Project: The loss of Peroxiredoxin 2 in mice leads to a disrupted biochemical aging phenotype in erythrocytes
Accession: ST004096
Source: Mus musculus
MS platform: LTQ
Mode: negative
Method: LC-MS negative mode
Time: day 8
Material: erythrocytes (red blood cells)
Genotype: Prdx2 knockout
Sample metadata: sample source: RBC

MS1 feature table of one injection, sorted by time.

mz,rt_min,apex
542.3,4.75,1.9e3
543.2,4.75,1.8e3
338.2,4.75,1.6e3
677.5,4.75,1.6e3
517.7,4.75,1.3e3
264.7,4.75,2.3e3
441.8,4.75,2.1e3
594.4,4.75,1.8e3
615.2,4.75,1.8e3
560.5,4.75,1.6e3
512.9,4.75,1.4e3
592.1,4.76,3.4e3
476.2,4.76,2.4e3
462.2,4.76,2.4e3
790.5,4.76,2.1e3
483.6,4.76,2.0e3
500.1,4.76,1.7e3
435.7,4.76,1.7e3
542.1,4.76,1.7e3
490.7,4.76,1.5e3
416.4,4.76,1.5e3
423.2,4.76,1.4e3
242.5,4.77,9.0e3
266.4,4.77,7.7e3
350.8,4.77,3.0e3
396.9,4.77,2.0e3
354.9,4.77,1.8e3
414.9,4.77,1.8e3
400.1,4.77,1.7e3
493.8,4.77,1.7e3
505.2,4.77,1.6e3
451.5,4.77,1.6e3
554.1,4.77,1.4e3
437.7,4.78,2.2e3
434.7,4.78,1.9e3
452.5,4.78,1.5e3
433.5,4.78,1.5e3
384.6,4.78,1.5e3
376.1,4.78,1.4e3
252.1,4.78,4.1e3
426.5,4.78,3.4e3
259.0,4.78,2.6e3
455.1,4.78,1.9e3
249.2,4.78,1.8e3
395.9,4.78,1.7e3
520.1,4.78,1.7e3
685.4,4.78,1.6e3
380.6,4.78,1.6e3
518.3,4.78,1.5e3
643.7,4.78,1.5e3
530.3,4.78,1.3e3
418.5,4.79,4.9e3
416.9,4.79,2.7e3
504.2,4.79,2.4e3
485.8,4.79,2.3e3
468.5,4.79,2.1e3
414.0,4.79,2.0e3
525.3,4.79,1.6e3
755.3,4.79,1.5e3
527.3,4.79,1.4e3
739.1,4.79,1.4e3
582.3,4.79,1.4e3
403.6,4.79,1.4e3
335.5,4.79,1.3e3
424.2,4.80,9.4e3
156.4,4.80,3.6e3
326.9,4.80,3.0e3
482.5,4.80,2.6e3
539.6,4.80,2.3e3
233.1,4.80,2.3e3
446.6,4.80,2.0e3
406.6,4.80,1.8e3
260.1,4.80,1.6e3
580.2,4.80,1.4e3
420.9,4.80,1.3e3
356.7,4.81,5.6e3
362.2,4.81,3.5e3
301.1,4.81,3.4e3
860.1,4.81,3.3e3
328.3,4.81,3.1e3
872.6,4.81,1.5e3
438.8,4.81,1.5e3
516.6,4.81,1.4e3
501.7,4.81,2.5e3
441.1,4.81,2.5e3
355.3,4.81,2.2e3
413.2,4.81,2.1e3
428.6,4.81,1.9e3
408.5,4.81,1.7e3
881.2,4.81,1.7e3
846.3,4.81,1.5e3
379.9,4.82,5.8e3
440.5,4.82,5.5e3
463.5,4.82,2.2e3
442.3,4.82,2.1e3
604.1,4.82,1.8e3
442.9,4.82,1.8e3
444.4,4.82,1.6e3
874.0,4.82,1.4e3
494.5,4.82,1.4e3
574.7,4.82,1.3e3
631.5,4.82,1.3e3
400.9,4.83,4.5e3
268.5,4.83,4.0e3
382.1,4.83,2.7e3
523.2,4.83,2.0e3
479.6,4.83,1.6e3
408.0,4.83,1.5e3
471.7,4.83,1.5e3
510.8,4.83,1.5e3
263.3,4.83,1.4e3
873.2,4.83,1.3e3
509.6,4.83,1.3e3
298.3,4.84,3.2e3
272.5,4.84,2.9e3
398.5,4.84,2.2e3
606.3,4.84,2.1e3
462.6,4.84,1.9e3
608.1,4.84,1.6e3
715.0,4.84,1.4e3
577.9,4.84,1.4e3
716.9,4.84,1.3e3
641.4,4.84,1.3e3
328.6,4.84,4.1e3
417.3,4.84,2.7e3
348.1,4.84,1.9e3
481.7,4.84,1.7e3
555.8,4.84,1.7e3
520.5,4.84,1.5e3
569.1,4.84,1.5e3
368.0,4.84,1.4e3
536.9,4.84,1.3e3
385.9,4.84,1.3e3
266.4,4.85,6.9e3
506.9,4.85,2.3e3
550.4,4.85,2.3e3
412.5,4.85,2.0e3
498.5,4.85,2.0e3
460.4,4.85,1.9e3
376.6,4.85,1.8e3
518.9,4.85,1.6e3
415.9,4.85,1.6e3
584.4,4.85,1.5e3
858.0,4.85,1.4e3
505.3,4.85,1.3e3
238.2,4.86,9.5e3
226.2,4.86,2.7e3
406.9,4.86,2.5e3
336.5,4.86,2.1e3
387.8,4.86,1.8e3
395.1,4.86,1.6e3
647.5,4.86,1.4e3
433.3,4.86,1.3e3
345.5,4.87,1.1e4
343.5,4.87,8.6e3
344.5,4.87,8.5e3
342.5,4.87,4.7e3
340.5,4.87,3.5e3
341.4,4.87,2.9e3
572.2,4.87,2.7e3
337.4,4.87,2.4e3
338.5,4.87,2.4e3
453.6,4.87,2.2e3
404.5,4.87,2.1e3
470.5,4.87,1.8e3
686.7,4.87,1.7e3
358.2,4.87,1.3e3
326.4,4.87,4.1e3
436.8,4.87,2.4e3
502.5,4.87,2.3e3
350.3,4.87,1.9e3
483.3,4.87,1.8e3
612.8,4.87,1.8e3
403.3,4.88,2.1e3
414.7,4.88,1.8e3
670.7,4.88,1.5e3
457.8,4.88,1.5e3
430.9,4.88,1.3e3
516.3,4.89,6.6e3
328.1,4.89,3.3e3
309.3,4.89,1.9e3
560.2,4.89,1.9e3
522.8,4.89,1.4e3
372.5,4.90,4.2e3
303.9,4.90,2.0e3
585.7,4.90,1.5e3
604.5,4.90,1.4e3
369.3,4.90,1.4e3
363.4,4.90,2.8e3
556.1,4.90,2.5e3
478.4,4.90,2.0e3
682.4,4.90,1.7e3
428.7,4.90,1.6e3
357.6,4.90,1.4e3
854.5,4.91,2.6e3
475.6,4.91,2.0e3
448.1,4.91,1.7e3
445.4,4.91,1.5e3
424.7,4.92,5.3e3
354.0,4.92,5.1e3
601.7,4.92,4.1e3
500.7,4.92,4.0e3
388.9,4.92,3.7e3
216.2,4.92,3.1e3
333.2,4.92,3.0e3
664.0,4.92,2.9e3
367.3,4.92,2.7e3
455.3,4.92,2.7e3
542.2,4.92,2.6e3
385.3,4.92,2.3e3
349.1,4.92,2.1e3
250.1,4.92,1.5e4
250.9,4.92,1.3e4
258.3,4.92,1.1e4
234.2,4.92,1.0e4
136.2,4.92,8.9e3
432.5,4.92,7.8e3
373.4,4.92,7.4e3
372.8,4.92,7.3e3
396.5,4.92,6.5e3
443.4,4.92,6.4e3
589.3,4.92,6.4e3
583.1,4.92,6.3e3
685.3,4.92,6.1e3
259.1,4.92,6.1e3
215.2,4.92,6.0e3
677.1,4.92,5.7e3
355.1,4.92,5.4e3
509.1,4.92,4.7e3
886.9,4.92,4.5e3
392.6,4.92,4.0e3
391.1,4.92,3.8e3
375.0,4.92,3.7e3
408.7,4.92,3.7e3
421.1,4.92,3.7e3
594.0,4.92,3.3e3
694.8,4.92,3.3e3
458.4,4.92,3.3e3
308.5,4.92,3.3e3
477.7,4.92,3.1e3
246.1,4.92,3.0e3
537.4,4.92,3.0e3
683.0,4.92,2.7e3
872.3,4.92,2.4e3
445.0,4.92,2.2e3
527.6,4.92,2.0e3
792.7,4.92,2.0e3
544.5,4.92,1.5e3
504.8,4.92,1.4e3
704.5,4.92,1.3e3
264.7,4.93,7.5e3
332.0,4.93,4.4e3
670.4,4.93,3.4e3
416.8,4.93,3.3e3
431.5,4.93,3.0e3
248.1,4.93,2.8e3
894.3,4.93,2.1e3
540.3,4.93,2.0e3
600.5,4.93,1.9e3
438.4,4.93,1.9e3
487.5,4.93,1.8e3
648.5,4.93,1.4e3
376.2,4.94,1.4e4
252.0,4.94,1.2e4
334.5,4.94,9.1e3
266.4,4.94,6.5e3
291.2,4.94,4.2e3
302.0,4.94,3.5e3
588.4,4.94,3.1e3
807.7,4.94,2.8e3
510.4,4.94,2.7e3
362.7,4.94,2.5e3
110.2,4.94,2.2e3
427.3,4.94,2.1e3
482.3,4.94,2.1e3
422.4,4.94,1.7e3
450.5,4.94,1.6e3
264.0,4.94,4.7e3
203.1,4.94,4.0e3
274.1,4.94,2.9e3
429.5,4.94,2.9e3
480.2,4.94,2.7e3
523.4,4.94,2.4e3
479.3,4.94,2.3e3
481.3,4.94,2.3e3
596.0,4.94,1.7e3
276.2,4.94,1.6e3
447.0,4.94,1.5e3
486.1,4.94,1.3e3
449.2,4.95,2.9e3
375.3,4.95,2.2e3
355.3,4.95,1.8e3
478.5,4.95,1.7e3
804.5,4.95,1.4e3
464.7,4.96,3.1e3
358.9,4.96,1.9e3
666.3,4.96,1.3e3
360.2,4.97,1.1e4
312.4,4.97,7.6e3
417.2,4.97,2.3e3
378.5,4.97,2.1e3
348.4,4.97,2.1e3
435.8,4.97,1.8e3
465.8,4.97,1.6e3
654.3,4.97,1.6e3
487.0,4.97,1.5e3
870.2,4.97,1.4e3
357.6,4.97,2.7e3
412.6,4.97,2.6e3
384.6,4.97,2.3e3
606.2,4.97,2.2e3
439.8,4.97,2.0e3
407.7,4.97,1.8e3
426.8,4.97,1.8e3
919.2,4.97,1.6e3
570.3,4.97,1.4e3
489.8,4.97,1.3e3
325.1,4.98,5.7e3
478.1,4.98,1.9e3
484.7,4.98,1.8e3
463.5,4.98,1.3e3
457.0,4.98,1.3e3
399.2,4.99,6.0e3
326.5,4.99,4.9e3
324.3,4.99,2.3e3
369.0,4.99,2.1e3
290.1,4.99,1.9e3
352.5,4.99,1.7e3
493.1,4.99,1.4e3
575.4,4.99,1.4e3
489.0,4.99,1.3e3
335.1,4.99,4.2e3
400.2,4.99,3.6e3
697.5,4.99,1.8e3
460.4,4.99,1.7e3
524.0,4.99,1.6e3
587.1,4.99,1.5e3
708.2,4.99,1.4e3
658.9,5.00,2.8e3
449.2,5.01,7.4e3
653.2,5.01,2.6e3
872.3,5.01,1.8e3
929.5,5.01,1.3e3
859.6,5.02,2.6e3
321.4,5.02,2.0e3
661.3,5.02,1.6e3
451.4,5.02,1.6e3
700.2,5.02,1.3e3
504.2,5.02,9.6e3
266.4,5.02,7.5e3
397.0,5.02,2.0e3
292.2,5.02,1.7e3
685.3,5.02,1.4e3
669.9,5.02,1.3e3
248.2,5.03,3.6e3
480.1,5.03,1.8e3
419.5,5.03,1.7e3
386.5,5.03,1.6e3
417.7,5.03,1.5e3
394.7,5.03,1.4e3
758.3,5.04,3.3e3
497.2,5.04,3.1e3
856.4,5.04,2.5e3
408.9,5.04,1.8e3
468.3,5.04,1.7e3
316.8,5.04,7.0e3
289.0,5.04,2.5e3
542.4,5.04,1.3e3
303.2,5.05,4.0e3
649.1,5.05,3.1e3
393.1,5.05,2.7e3
372.0,5.05,2.3e3
481.2,5.05,2.3e3
822.4,5.05,1.6e3
444.3,5.05,1.3e3
261.2,5.06,4.5e3
359.1,5.06,4.3e3
491.0,5.06,2.9e3
684.2,5.06,1.8e3
447.2,5.07,1.4e4
298.4,5.07,1.1e4
372.7,5.07,5.1e3
858.8,5.07,3.2e3
766.6,5.07,2.2e3
405.1,5.07,2.1e3
381.6,5.07,1.8e3
501.8,5.07,1.6e3
267.3,5.07,9.8e3
379.0,5.07,7.1e3
210.1,5.07,6.0e3
449.2,5.07,5.8e3
510.3,5.07,4.3e3
428.4,5.07,3.8e3
634.1,5.07,3.1e3
544.4,5.07,3.0e3
833.6,5.07,2.8e3
442.4,5.07,2.2e3
498.2,5.07,1.8e3
436.9,5.07,1.8e3
455.2,5.07,1.3e3
